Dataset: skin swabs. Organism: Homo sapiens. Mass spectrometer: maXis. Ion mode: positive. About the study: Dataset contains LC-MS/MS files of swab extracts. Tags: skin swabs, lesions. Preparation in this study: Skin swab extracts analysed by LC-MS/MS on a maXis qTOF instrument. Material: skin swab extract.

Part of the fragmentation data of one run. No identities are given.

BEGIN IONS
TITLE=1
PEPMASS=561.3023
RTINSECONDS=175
561.3062 863
559.2745 329
552.7386 340
547.3475 715
547.3229 636
517.3028 392
515.3071 568
505.6986 534
501.1042 397
458.1848 505
455.0832 426
426.9495 329
415.2306 488
413.0890 329
370.2373 375
368.1625 454
287.1721 375
235.1857 375
235.1078 420
229.1258 392
222.8759 324
189.0831 488
177.1120 999
176.1176 375
147.0615 795
134.0867 392
133.0880 670
103.0375 551
END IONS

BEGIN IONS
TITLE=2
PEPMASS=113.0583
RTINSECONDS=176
113.0587 999
95.0477 610
END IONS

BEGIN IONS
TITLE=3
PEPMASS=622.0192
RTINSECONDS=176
620.3522 999
619.2755 541
578.2932 343
558.0207 676
540.0174 492
519.1938 333
507.7466 348
478.0290 386
462.7653 400
415.9677 468
407.1718 318
393.9723 748
329.9557 396
317.0818 642
309.1950 405
296.9371 400
247.9377 318
246.9168 314
243.9410 463
240.1257 386
236.0974 468
212.0898 454
208.9568 420
186.9584 386
163.1002 434
136.0832 381
133.0862 473
87.0461 396
END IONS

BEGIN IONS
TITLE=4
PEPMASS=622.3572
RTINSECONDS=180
622.3642 999
605.3398 334
576.3345 118
575.3716 204
558.0112 215
540.0110 153
464.1956 128
461.0990 116
408.0959 125
401.1281 133
371.2363 171
354.9540 139
349.9608 275
338.0835 133
290.9251 282
269.9431 140
267.9432 142
250.9365 125
245.9366 124
234.1151 157
229.9193 127
178.1100 146
177.1114 195
145.0678 162
132.1036 121
123.0083 148
117.0898 163
103.0392 218
END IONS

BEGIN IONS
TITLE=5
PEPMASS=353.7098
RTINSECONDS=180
350.2280 236
339.2135 274
337.2090 528
336.2022 999
313.0302 310
306.1897 301
293.1692 233
292.2899 253
292.1980 483
292.1731 799
276.9309 233
264.1841 260
249.0799 331
248.1495 787
225.9887 233
220.1547 370
219.1482 391
218.1458 242
211.1222 277
204.1248 301
202.1099 409
195.1507 283
186.1140 590
177.1170 400
142.0842 477
133.0889 430
128.0688 253
89.0592 438
END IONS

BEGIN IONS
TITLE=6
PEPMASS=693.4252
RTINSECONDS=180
677.4178 214
676.5674 99
676.4133 999
629.6617 130
616.3843 81
527.3126 92
485.2470 82
482.2920 448
448.9954 125
440.2635 99
439.2753 110
438.3143 89
438.2711 200
410.2466 113
394.2434 480
352.2294 122
350.2192 715
350.1611 101
318.1441 94
306.1895 380
271.0329 91
263.1483 83
262.1659 236
225.1337 103
218.1382 81
216.8603 81
194.0851 109
169.1059 93
END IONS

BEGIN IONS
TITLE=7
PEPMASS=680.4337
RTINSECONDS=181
660.3491 209
636.3956 389
635.3848 999
634.3556 147
589.3050 144
575.0027 126
517.0212 136
483.9895 126
483.0613 122
469.2975 130
398.2711 126
397.2485 136
363.0157 153
344.0867 134
319.1092 134
289.0478 122
265.1693 184
244.1413 142
225.0978 142
221.1405 257
207.1082 142
177.1117 461
177.0768 172
134.0872 163
133.0842 949
131.0876 126
107.0748 157
89.0666 163
END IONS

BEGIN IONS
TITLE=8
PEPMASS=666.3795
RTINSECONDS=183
664.7816 251
662.8524 160
651.3320 181
650.3577 167
649.3701 999
649.1102 151
643.9568 167
623.0353 153
622.0317 769
588.3508 188
572.1990 144
473.2435 249
410.9799 167
294.1747 144
290.0069 170
284.1784 144
279.1486 334
277.1245 251
232.0495 186
226.1143 251
185.0925 225
171.1118 142
133.0873 230
131.0707 163
103.0388 801
89.0605 149
88.0485 186
87.0413 253
END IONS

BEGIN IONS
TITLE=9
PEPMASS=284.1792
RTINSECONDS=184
269.1349 601
251.1136 566
228.1158 481
135.1155 746
133.0848 999
END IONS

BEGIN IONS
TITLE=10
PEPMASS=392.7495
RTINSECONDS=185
391.2081 325
391.1715 296
387.2344 277
386.7170 404
384.2494 212
380.2583 231
376.2343 322
375.7315 999
370.1779 525
351.1800 200
350.2379 200
348.6629 237
348.1546 212
337.2032 226
336.1908 313
283.1849 282
277.0965 336
250.1468 240
240.1059 248
218.1060 254
196.0823 215
189.0477 260
167.0307 192
160.0914 198
156.0084 209
140.0654 223
137.0226 279
89.0600 231
END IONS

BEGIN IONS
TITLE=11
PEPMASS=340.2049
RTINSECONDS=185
338.1191 94
323.1601 88
321.1636 84
320.1472 75
309.1874 211
293.1035 167
284.9085 74
284.1958 59
277.1115 89
243.1447 105
221.1367 447
180.1838 43
177.1147 327
168.1088 136
168.0584 111
155.1031 277
134.0856 134
133.0902 999
133.0641 125
115.0808 105
102.0682 75
89.0608 669
80.0563 172
END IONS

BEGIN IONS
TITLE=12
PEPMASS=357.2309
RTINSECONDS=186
340.3444 44
340.2094 64
339.2358 233
325.1817 264
319.6772 67
318.1943 210
311.1802 143
297.2342 108
262.1304 220
235.1164 179
199.1249 223
196.0954 287
188.0983 131
181.0792 138
178.1159 154
177.1099 223
166.0899 184
133.0841 999
103.0412 87
90.0679 177
89.0617 184
END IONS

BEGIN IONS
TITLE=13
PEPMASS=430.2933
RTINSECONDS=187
414.2642 104
413.2742 490
411.2871 82
397.2740 137
394.2352 90
389.1867 75
380.2280 125
374.1683 113
352.9659 87
352.1757 123
336.2089 75
314.1976 121
300.1212 104
294.2077 80
292.1770 97
269.1457 142
267.0576 128
258.8835 101
255.0210 109
240.1753 164
228.1214 999
191.1368 147
178.1272 114
177.1149 171
149.1041 118
147.1026 147
133.0855 154
101.0612 94
END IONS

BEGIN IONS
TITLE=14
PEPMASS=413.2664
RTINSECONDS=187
406.2596 262
398.7452 156
398.2398 177
397.7417 564
392.2009 141
380.2313 215
351.2030 142
336.1984 327
311.2090 161
311.1266 147
307.1933 112
288.1710 132
248.1494 150
246.0661 133
241.1508 129
237.0042 139
233.0697 112
231.0242 118
230.0706 115
228.1236 999
227.0538 256
226.1060 229
223.1692 119
219.1396 115
209.0413 133
181.1233 112
177.1087 156
133.0843 316
END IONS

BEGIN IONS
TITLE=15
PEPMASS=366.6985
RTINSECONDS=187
365.1219 999
365.0660 134
349.1849 41
343.4265 20
343.3452 27
341.1763 41
330.1837 53
324.1797 68
314.2103 37
289.1507 35
287.1475 65
278.1040 38
271.2018 20
270.7891 37
270.2346 56
254.1544 90
233.0705 61
227.0575 60
211.0976 69
187.0615 58
175.0973 88
103.0387 118
91.0650 34
END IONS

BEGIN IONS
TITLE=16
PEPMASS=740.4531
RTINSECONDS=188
740.4620 999
738.4135 13
725.4561 22
724.4395 52
723.4400 141
574.3489 13
539.2214 14
515.2497 17
503.3233 14
441.3057 11
437.9447 12
399.2600 10
366.1901 16
353.2356 11
327.2071 16
309.1851 28
267.1953 15
261.1973 10
233.0714 11
224.1471 15
221.1290 24
178.1125 16
177.1110 75
175.0983 15
134.0888 12
133.0864 187
90.0681 10
89.0594 38
END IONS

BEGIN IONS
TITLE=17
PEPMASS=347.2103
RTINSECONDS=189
345.1552 22
345.1038 42
287.1242 73
283.0186 60
253.1344 81
230.9909 71
230.0471 64
215.1835 77
214.1287 49
206.1433 82
199.9722 61
199.1067 57
175.9525 69
171.1532 60
170.1527 999
165.1250 51
140.0647 164
133.0876 92
105.0337 97
87.0488 84
END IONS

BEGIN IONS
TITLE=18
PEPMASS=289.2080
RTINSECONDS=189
289.2117 864
171.1570 54
170.1541 999
END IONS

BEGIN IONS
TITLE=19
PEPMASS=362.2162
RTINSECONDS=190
362.2168 229
353.2426 92
350.0527 92
344.1693 167
340.2126 152
327.0519 119
319.1703 97
314.2032 48
283.1501 139
265.1648 79
263.1640 110
233.0500 136
221.1372 407
212.1832 183
203.1311 134
199.1266 319
194.0512 420
193.0527 515
178.0701 46
177.1108 123
168.1206 251
155.0959 165
150.0248 125
139.0538 202
133.0869 999
131.0694 128
102.0678 517
89.0596 942
END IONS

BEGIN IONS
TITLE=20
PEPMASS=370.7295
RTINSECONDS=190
363.2197 109
362.7241 170
362.2316 120
353.2047 302
340.2016 123
334.1407 96
312.8405 94
310.1715 83
308.1865 86
264.1297 115
259.1276 91
255.0435 118
245.0790 107
242.1410 92
224.1581 84
198.9978 123
197.1167 172
195.1253 105
177.1105 999
168.1089 172
164.1114 185
147.1087 92
133.0844 610
131.0695 118
107.0708 133
104.0415 141
103.0702 178
89.0585 332
END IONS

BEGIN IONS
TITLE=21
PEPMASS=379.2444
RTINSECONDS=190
373.2150 216
362.7257 207
359.1982 245
353.0796 174
349.1768 181
345.1681 263
343.1344 237
335.3076 150
323.1750 143
317.1814 209
315.6886 160
315.1568 134
298.1307 125
257.9843 223
243.1624 242
239.1499 174
235.1201 202
221.1335 268
193.0477 179
177.1131 322
177.0564 176
166.0962 317
133.0853 999
124.0800 221
103.0391 783
90.0676 157
89.0593 343
80.0559 247
END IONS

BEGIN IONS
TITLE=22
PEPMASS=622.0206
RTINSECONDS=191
620.3892 455
619.2344 708
608.7816 430
580.3359 626
558.0095 588
545.0466 430
540.0220 658
477.9860 525
469.1852 481
455.9914 835
435.0680 601
417.2304 436
413.9929 518
393.9666 999
358.1741 449
353.9912 537
345.9315 449
331.9459 797
329.1708 689
287.9412 525
269.9368 708
257.1471 569
228.9050 462
228.1226 569
212.1527 474
186.0557 417
181.0468 436
157.1343 620
END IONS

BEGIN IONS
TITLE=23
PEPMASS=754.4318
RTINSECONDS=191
754.4373 999
752.9138 132
752.4497 83
737.4321 221
720.3883 104
691.4200 144
670.6946 105
661.0806 89
635.7867 77
634.4147 94
627.9811 79
580.3605 82
540.2466 80
507.2826 117
495.0879 96
479.0742 102
461.1619 77
457.2545 79
445.2686 123
434.2274 131
407.0887 122
345.1732 131
324.1454 79
298.1664 163
194.0906 110
183.1185 113
177.1535 165
103.0336 113
END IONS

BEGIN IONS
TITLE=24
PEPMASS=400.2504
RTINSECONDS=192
398.1862 161
393.2341 135
392.7505 264
385.2418 283
384.7390 573
384.2373 723
383.2651 410
380.1725 168
362.2373 144
339.0225 114
309.1966 161
287.1361 125
283.1808 125
265.1587 347
248.1522 111
221.1373 653
177.1134 653
174.1241 129
161.1170 128
147.0983 117
134.0905 370
133.0841 999
131.0650 116
117.0891 302
117.0542 120
115.0762 122
111.0757 207
89.0623 385
END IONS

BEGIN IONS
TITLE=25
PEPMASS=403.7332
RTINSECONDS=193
403.7353 131
401.3487 86
401.3208 69
395.7238 110
395.2297 304
392.7517 180
392.2046 122
385.2405 109
384.2520 111
373.2033 95
371.2374 71
331.1747 97
303.1423 127
277.0977 99
276.1537 81
254.1388 87
232.1277 117
222.1401 71
221.1404 97
219.1214 80
188.1011 292
177.1079 424
174.0726 87
168.1048 71
133.0853 999
102.0667 91
89.0599 524
80.0577 81
END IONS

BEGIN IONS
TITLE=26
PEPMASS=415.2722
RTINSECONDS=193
400.2743 734
396.2868 714
384.2348 503
380.0001 347
367.1802 503
366.9077 679
342.0863 387
334.1296 781
331.1089 156
327.2247 523
284.1995 503
281.1486 462
267.1205 408
242.0987 537
241.1494 340
228.1217 754
221.1453 652
220.1310 394
219.1579 462
204.1002 82
177.1082 415
169.0180 82
133.0817 408
131.0670 482
115.9662 353
103.0370 116
90.0612 632
89.0621 999
END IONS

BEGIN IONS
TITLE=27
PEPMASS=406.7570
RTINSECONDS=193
405.2468 999
405.1776 112
404.2141 142
399.7582 164
397.2352 148
366.2864 55
366.1227 160
362.2531 92
333.1945 183
325.2020 110
281.1668 132
278.8804 34
262.0478 164
237.1275 117
234.0772 89
228.1206 76
221.1357 309
207.1256 30
177.1160 183
164.9162 165
150.1245 185
133.0855 331
118.0712 128
90.0684 188
89.0610 201
END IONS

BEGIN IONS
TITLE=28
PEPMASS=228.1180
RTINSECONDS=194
228.1220 999
97.9923 109
END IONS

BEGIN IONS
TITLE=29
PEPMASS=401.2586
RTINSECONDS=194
397.2538 181
395.2253 280
392.7339 170
384.2687 611
384.2405 400
383.2693 999
336.1844 170
325.1864 218
290.1398 209
287.6848 184
279.1698 179
265.1666 430
255.1096 191
243.1537 193
239.1468 158
237.0740 172
235.1144 285
221.1369 478
193.0460 344
177.1147 547
151.0981 188
148.1044 161
147.0767 202
133.0869 643
119.0704 223
103.0716 243
103.0411 338
89.0602 696
END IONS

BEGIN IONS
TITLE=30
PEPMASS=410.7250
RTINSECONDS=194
409.1475 999
397.2405 27
393.1725 21
391.2143 27
344.1645 22
343.2328 28
323.1784 29
302.1427 20
269.1534 29
217.1032 24
210.1106 56
188.1011 27
177.1125 27
169.1205 20
133.0872 60
130.0473 29
103.0353 47
87.0463 23
END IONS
